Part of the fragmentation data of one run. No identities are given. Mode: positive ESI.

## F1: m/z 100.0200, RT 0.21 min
[56.9653, 13]
[58.9983, 56]
[59.9991, 5]
[70.9981, 5]
[77.0086, 35]
[79.0181, 7]
[82.0139, 100]
[83.0145, 5]
[88.0043, 9]
[89.0020, 4]
[95.0190, 6]
[97.0095, 4]

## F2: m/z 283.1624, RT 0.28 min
[140.0682, 52]
[166.0840, 100]
[167.0874, 3]
[283.1625, 12]

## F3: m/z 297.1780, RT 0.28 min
[80.9480, 18]
[82.9451, 7]
[140.0682, 40]
[150.0136, 5]
[164.9305, 4]
[165.0010, 5]
[166.0840, 22]
[169.9859, 14]
[180.0995, 100]
[181.0084, 3]
[181.1028, 4]
[203.0527, 3]
[297.1781, 13]

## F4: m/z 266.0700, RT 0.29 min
[80.9481, 53]
[82.9451, 24]
[98.9756, 3]
[120.0031, 4]
[122.0713, 45]
[123.0747, 5]
[134.0325, 100]
[144.0480, 9]
[150.0138, 14]
[207.9727, 5]

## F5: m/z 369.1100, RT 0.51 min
[56.9653, 31]
[86.0965, 7]
[151.9837, 16]
[176.0386, 16]
[178.0546, 4]
[183.0332, 4]
[204.0337, 13]
[222.0440, 100]
[223.0481, 4]
[236.0591, 5]
[240.0549, 41]
[241.0305, 13]
[245.0602, 19]
[369.1124, 42]

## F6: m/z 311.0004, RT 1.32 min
[56.9653, 6]
[160.0073, 7]
[178.0176, 27]
[180.0333, 35]
[196.0276, 17]
[198.0440, 14]
[206.0124, 36]
[224.0231, 89]
[242.0338, 11]
[247.0391, 14]
[269.9747, 7]
[287.9848, 100]
[305.9953, 31]
[311.0025, 17]

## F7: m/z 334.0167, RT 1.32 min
[160.0064, 6]
[162.0221, 6]
[178.0175, 27]
[180.0337, 25]
[188.0022, 9]
[196.0278, 9]
[206.0127, 46]
[224.0228, 85]
[242.0357, 6]
[247.0406, 8]
[287.9850, 100]
[292.9911, 9]
[305.9959, 40]
[311.0014, 20]

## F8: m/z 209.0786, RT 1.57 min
[56.9653, 4]
[84.9599, 100]
[102.9703, 12]
[125.9865, 19]
[143.9968, 19]
[149.0601, 12]
[150.0916, 15]
[162.0547, 16]
[167.0126, 4]
[178.0866, 27]
[186.9190, 4]
[186.9651, 4]
[209.0788, 38]

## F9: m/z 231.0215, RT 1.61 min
[56.9426, 5]
[72.9375, 11]
[81.0338, 12]
[84.9598, 5]
[90.9477, 6]
[105.0336, 100]
[106.0368, 7]
[113.9638, 5]
[134.0598, 7]
[182.9737, 24]
[191.9738, 6]
[200.9845, 6]
[209.9852, 46]
[227.9950, 18]

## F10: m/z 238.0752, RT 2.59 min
[59.0497, 27]
[134.9038, 4]
[172.9416, 4]
[178.1225, 10]
[195.9590, 4]
[197.0477, 18]
[206.1178, 49]
[214.9148, 4]
[215.0106, 5]
[215.0591, 100]
[216.0617, 5]
[220.0986, 4]
[233.0696, 29]
[238.0760, 21]

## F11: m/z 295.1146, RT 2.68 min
[70.0655, 5]
[71.0494, 4]
[84.9600, 10]
[231.0322, 5]
[253.8831, 5]
[295.1146, 100]

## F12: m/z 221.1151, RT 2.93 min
[56.9653, 3]
[98.9752, 10]
[139.9633, 4]
[157.0172, 5]
[157.9348, 3]
[163.0760, 3]
[174.9850, 20]
[175.0277, 10]
[181.0846, 5]
[190.1224, 13]
[198.0009, 13]
[203.1061, 3]
[204.1016, 5]
[221.1151, 100]

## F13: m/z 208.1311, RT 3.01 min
[84.9599, 100]
[102.9703, 11]
[125.9863, 24]
[143.9968, 23]
[167.0126, 7]
[208.1310, 8]

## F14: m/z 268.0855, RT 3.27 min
[171.0328, 11]
[189.0428, 4]
[209.0490, 4]
[227.0592, 58]
[245.0471, 10]
[245.0696, 100]
[250.0760, 8]
[263.0803, 37]
[268.0858, 19]

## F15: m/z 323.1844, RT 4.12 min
[227.0597, 12]
[241.0753, 11]
[245.0697, 4]
[259.0854, 100]
[259.1188, 13]
[260.0905, 8]
[277.0959, 25]
[277.1234, 6]
[282.1007, 22]
[304.2267, 5]
[305.0699, 12]
[323.1829, 25]

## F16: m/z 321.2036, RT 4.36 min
[257.0695, 4]
[257.1060, 15]
[272.2011, 10]
[275.0811, 3]
[304.2268, 100]
[321.2042, 78]

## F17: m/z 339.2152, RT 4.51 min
[59.0497, 2]
[69.0703, 1]
[96.0433, 1]
[111.0438, 2]
[137.0581, 2]
[251.1625, 2]
[339.2139, 100]

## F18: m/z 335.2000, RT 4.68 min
[105.0699, 100]
[106.0731, 3]
[243.1355, 6]
[253.1109, 6]
[271.0867, 5]
[271.1214, 50]
[289.1318, 12]
[294.1377, 11]
[335.1974, 51]

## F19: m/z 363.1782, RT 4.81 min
[55.0722, 4]
[81.0701, 5]
[139.1610, 5]
[148.0767, 5]
[159.0241, 5]
[173.0826, 5]
[250.9792, 5]
[299.1169, 24]
[315.8253, 5]
[317.1281, 19]
[323.0783, 11]
[363.1759, 100]

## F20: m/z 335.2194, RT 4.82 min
[105.0700, 72]
[106.0734, 2]
[229.1198, 2]
[231.1344, 2]
[271.1210, 8]
[335.2234, 100]

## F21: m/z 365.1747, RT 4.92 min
[126.0527, 19]
[227.0955, 8]
[240.2329, 10]
[245.1061, 9]
[262.2139, 12]
[265.1103, 11]
[283.1204, 36]
[301.1318, 100]
[307.2719, 12]
[319.1428, 80]
[320.1459, 6]
[324.1480, 29]
[333.1578, 6]
[342.1588, 12]

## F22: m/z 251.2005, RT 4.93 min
[81.0701, 15]
[95.0856, 36]
[109.1013, 25]
[113.0960, 17]
[119.0856, 18]
[121.1012, 15]
[137.0962, 41]
[155.1068, 43]
[173.1328, 14]
[175.1483, 23]
[191.1431, 26]
[215.1799, 17]
[233.1900, 44]
[251.1989, 100]

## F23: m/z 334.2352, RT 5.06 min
[84.9595, 5]
[121.0639, 1]
[143.1906, 1]
[194.1136, 4]
[220.1301, 1]
[228.7643, 1]
[239.1585, 1]
[246.8537, 2]
[271.1189, 4]
[276.1004, 1]
[289.1295, 1]
[316.2612, 5]
[317.2057, 2]
[334.2328, 100]

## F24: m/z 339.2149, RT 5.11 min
[53.0343, 6]
[73.9633, 7]
[95.0860, 8]
[109.1011, 8]
[113.9640, 12]
[125.0204, 8]
[165.0909, 7]
[222.2085, 8]
[227.0824, 10]
[272.8268, 8]
[289.1797, 8]
[339.2132, 100]

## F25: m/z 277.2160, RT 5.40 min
[67.0547, 47]
[79.0546, 32]
[81.0701, 51]
[93.0700, 100]
[95.0855, 40]
[105.0698, 27]
[107.0856, 54]
[109.1012, 26]
[121.1013, 88]
[133.1011, 37]
[135.1168, 45]
[235.1671, 48]
[259.2052, 30]
[277.2134, 93]

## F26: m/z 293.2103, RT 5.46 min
[67.0547, 15]
[79.0545, 14]
[81.0700, 27]
[93.0697, 16]
[95.0493, 20]
[95.0854, 16]
[107.0855, 13]
[109.1011, 13]
[121.1010, 14]
[133.1010, 12]
[137.0963, 15]
[251.1999, 13]
[275.2004, 31]
[293.2094, 100]

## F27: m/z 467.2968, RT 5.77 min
[59.0663, 2]
[99.0273, 3]
[104.1068, 6]
[184.0731, 6]
[240.8104, 3]
[467.2979, 100]

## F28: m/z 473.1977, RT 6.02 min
[136.9313, 20]
[154.9418, 23]
[172.9524, 21]
[190.9628, 5]
[192.9574, 4]
[195.9681, 4]
[210.9679, 22]
[228.9785, 20]
[319.1944, 31]
[337.2045, 21]
[360.2235, 6]
[399.1612, 6]
[455.1865, 41]
[473.1979, 100]

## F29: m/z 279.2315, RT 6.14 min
[67.0546, 62]
[69.0702, 25]
[71.0859, 41]
[81.0701, 100]
[83.0857, 26]
[93.0700, 26]
[95.0856, 90]
[99.0805, 38]
[107.0855, 23]
[109.1012, 55]
[121.1012, 26]
[123.1170, 28]
[135.1169, 21]
[147.1170, 35]

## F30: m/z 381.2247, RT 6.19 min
[62.9851, 5]
[95.0856, 9]
[104.1076, 6]
[118.9978, 5]
[133.1005, 6]
[135.1176, 7]
[145.0429, 10]
[150.1686, 7]
[193.0836, 8]
[264.2708, 12]
[270.0847, 6]
[291.1930, 12]
[340.1808, 7]
[381.2219, 100]

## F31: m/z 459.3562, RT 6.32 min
[69.0338, 1]
[70.0278, 1]
[81.0702, 1]
[95.0857, 1]
[119.0856, 1]
[121.1010, 1]
[129.0547, 1]
[161.1325, 1]
[184.0724, 1]
[338.0432, 1]
[339.2224, 1]
[357.2339, 1]
[374.8393, 1]
[459.3559, 100]

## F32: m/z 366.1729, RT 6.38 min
[57.0704, 4]
[81.0700, 5]
[95.0854, 4]
[151.1121, 4]
[323.1297, 16]
[325.1451, 88]
[326.1500, 5]
[331.2635, 4]
[341.1419, 4]
[343.1566, 100]
[344.1605, 4]
[349.2747, 9]
[357.1739, 8]
[366.1733, 47]

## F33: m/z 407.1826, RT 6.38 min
[109.1011, 3]
[184.0709, 3]
[259.1588, 2]
[280.0033, 2]
[323.1291, 3]
[325.1459, 61]
[326.8115, 2]
[341.1399, 2]
[343.1569, 67]
[344.1606, 3]
[357.1727, 4]
[366.1718, 29]
[384.1595, 4]
[407.1833, 100]

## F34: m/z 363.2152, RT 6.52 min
[55.0548, 3]
[57.0703, 3]
[69.0702, 5]
[81.0702, 5]
[83.0858, 3]
[93.0706, 3]
[95.0855, 6]
[105.0691, 3]
[126.0223, 7]
[175.1490, 3]
[321.2372, 4]
[323.2571, 3]
[345.1931, 3]
[363.2137, 100]

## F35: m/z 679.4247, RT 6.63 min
[341.1790, 100]
[342.1823, 10]
[359.1896, 71]
[360.1927, 6]
[377.2001, 6]
[382.2055, 21]
[400.2162, 7]

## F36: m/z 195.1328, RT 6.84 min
[71.9522, 5]
[72.9374, 16]
[90.9477, 4]
[112.9668, 4]
[113.9637, 100]
[131.9743, 31]
[154.9903, 22]

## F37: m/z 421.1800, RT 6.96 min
[321.2097, 54]
[339.2208, 100]
[357.1776, 3]
[357.2317, 80]
[362.2372, 15]
[375.2416, 7]
[380.2480, 32]
[385.2047, 6]
[398.2586, 3]
[403.1712, 7]
[421.1828, 5]

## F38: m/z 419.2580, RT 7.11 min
[337.2083, 22]
[355.2162, 100]
[356.2189, 7]
[373.2263, 25]
[378.2332, 26]
[379.2346, 4]
[396.2406, 5]

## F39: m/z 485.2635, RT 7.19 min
[449.2879, 100]
[450.2884, 13]
[485.2637, 15]

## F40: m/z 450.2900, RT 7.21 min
[57.0702, 2]
[81.0701, 3]
[95.0856, 3]
[109.1017, 2]
[121.1005, 2]
[125.0043, 2]
[202.1303, 2]
[450.2909, 100]

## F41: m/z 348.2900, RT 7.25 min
[67.0545, 3]
[81.0700, 9]
[93.0698, 3]
[95.0856, 10]
[107.0853, 2]
[109.1012, 3]
[119.0858, 2]
[121.1011, 7]
[133.1008, 2]
[135.1173, 3]
[283.1574, 2]
[330.2424, 2]
[331.2621, 5]
[348.2871, 100]

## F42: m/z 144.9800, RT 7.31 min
[62.9295, 22]
[103.9556, 17]
[121.9662, 100]
[144.9822, 14]

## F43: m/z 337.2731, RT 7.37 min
[55.0548, 31]
[57.0340, 29]
[67.0546, 62]
[69.0702, 51]
[81.0701, 90]
[83.0858, 40]
[93.0699, 18]
[95.0856, 100]
[97.1012, 31]
[109.1012, 59]
[121.1010, 23]
[123.1170, 32]
[263.2375, 19]
[337.2713, 93]

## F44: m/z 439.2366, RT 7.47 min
[89.0597, 5]
[133.0858, 3]
[319.1943, 100]
[320.1984, 10]
[337.2050, 71]
[338.2086, 8]
[351.2212, 4]
[360.2210, 37]
[361.2240, 4]
[393.2316, 13]

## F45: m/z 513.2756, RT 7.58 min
[62.9822, 6]
[118.9717, 55]
[203.0223, 8]
[215.0653, 8]
[221.0330, 6]
[233.0763, 100]
[276.9307, 5]
[321.2106, 21]
[339.2213, 45]
[362.2381, 9]
[449.0759, 22]
[467.2705, 25]
[472.0948, 6]
[495.3466, 8]

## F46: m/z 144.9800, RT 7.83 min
[62.9295, 23]
[103.9556, 20]
[121.9662, 100]
[131.9618, 3]
[144.9822, 13]

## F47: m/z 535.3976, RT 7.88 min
[52.8978, 5]
[62.8967, 6]
[108.9292, 7]
[131.0860, 7]
[181.0789, 7]
[190.8580, 8]
[212.1340, 7]
[219.1360, 9]
[339.2498, 92]
[359.1674, 31]
[492.2137, 7]
[535.3986, 100]

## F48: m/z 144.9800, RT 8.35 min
[62.9295, 22]
[103.9556, 23]
[121.9661, 100]
[131.9617, 4]
[144.9821, 13]

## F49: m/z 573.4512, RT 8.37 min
[67.0547, 70]
[69.0703, 80]
[81.0701, 100]
[83.0857, 61]
[93.0699, 47]
[95.0856, 77]
[97.1014, 52]
[107.0856, 46]
[109.1012, 49]
[119.0856, 52]
[121.1012, 56]
[147.1167, 62]
[387.3262, 46]
[573.4579, 54]

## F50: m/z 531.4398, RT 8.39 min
[67.0546, 20]
[69.0702, 20]
[81.0702, 24]
[83.0856, 20]
[93.0698, 20]
[95.0856, 27]
[97.1011, 16]
[107.0854, 13]
[109.1013, 19]
[119.0856, 100]
[121.1010, 14]
[133.1011, 16]
[135.1167, 11]
[531.4454, 50]

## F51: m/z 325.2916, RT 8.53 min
[57.0704, 5]
[75.0264, 65]
[83.0857, 5]
[93.0367, 100]
[97.1011, 5]
[107.0525, 6]
[116.0526, 38]
[233.8998, 10]
[238.8790, 5]
[261.8942, 17]
[284.2946, 35]
[284.9108, 7]
[325.2916, 32]

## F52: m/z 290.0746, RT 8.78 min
[82.8950, 4]
[100.0139, 4]
[121.9668, 10]
[125.9974, 8]
[144.9823, 6]
[155.0503, 4]
[163.0183, 18]
[166.9699, 8]
[189.9927, 5]
[201.8912, 5]
[222.0035, 6]
[265.0429, 17]
[267.0584, 100]
[290.0745, 32]

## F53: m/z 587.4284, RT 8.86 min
[95.0856, 5]
[109.1012, 4]
[167.0681, 12]
[228.1214, 4]
[272.1466, 3]
[286.1307, 9]
[287.1344, 15]
[288.1364, 9]
[299.1386, 76]
[300.1419, 100]
[301.1446, 56]
[302.1474, 8]
[307.1875, 54]
[587.4286, 28]

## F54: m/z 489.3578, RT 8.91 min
[67.0545, 76]
[81.0701, 100]
[93.0698, 53]
[95.0855, 92]
[107.0856, 46]
[109.1014, 44]
[119.0855, 55]
[121.1011, 76]
[135.1170, 58]
[145.1010, 50]
[147.1174, 40]
[163.1114, 43]
[471.3464, 78]
[489.3530, 76]

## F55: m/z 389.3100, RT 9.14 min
[57.0705, 5]
[61.9058, 4]
[66.0699, 5]
[69.0704, 7]
[72.9462, 5]
[81.0702, 9]
[83.0857, 6]
[177.0911, 7]
[185.1326, 5]
[329.3236, 5]
[344.9001, 5]
[347.2958, 7]
[371.2957, 12]
[389.3119, 100]

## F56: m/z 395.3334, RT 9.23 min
[52.0641, 5]
[57.0703, 6]
[67.0545, 6]
[69.0704, 10]
[71.0859, 8]
[81.0701, 13]
[95.0855, 11]
[109.1009, 12]
[111.1166, 6]
[121.1013, 9]
[123.1169, 10]
[268.7641, 6]
[395.3327, 100]

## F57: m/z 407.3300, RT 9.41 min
[57.0703, 5]
[67.0548, 4]
[69.0702, 6]
[81.0701, 9]
[83.0854, 5]
[95.0857, 9]
[109.1015, 9]
[135.1166, 6]
[233.9565, 4]
[265.2079, 5]
[358.1362, 6]
[360.3244, 7]
[361.3267, 5]
[407.3340, 100]

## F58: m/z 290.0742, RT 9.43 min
[74.9327, 6]
[121.9663, 12]
[150.9935, 8]
[162.9394, 7]
[163.0174, 11]
[207.7967, 8]
[265.0427, 29]
[267.0587, 100]
[290.0748, 32]

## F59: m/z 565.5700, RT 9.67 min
[59.0496, 24]
[81.0704, 4]
[91.9143, 4]
[109.1007, 4]
[117.0903, 5]
[129.9222, 4]
[134.8717, 4]
[281.2946, 27]
[282.2782, 96]
[299.3041, 23]
[309.3258, 24]
[310.3097, 100]
[311.3121, 6]
[327.3355, 16]

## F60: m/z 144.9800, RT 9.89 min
[62.9295, 22]
[103.9555, 19]
[121.9661, 100]
[144.9821, 15]

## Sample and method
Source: Mus musculus
MS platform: Q Exactive
Sample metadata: strain: C57BL/6N; treatment: sleep deprivation; material: serum; method: C18 reverse phase, positive mode, Q Exactive; extract: methanol-water (4:1)
Data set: ONR Primary - plasma
Tags: sleep, GNPS, plasma, metabolomics
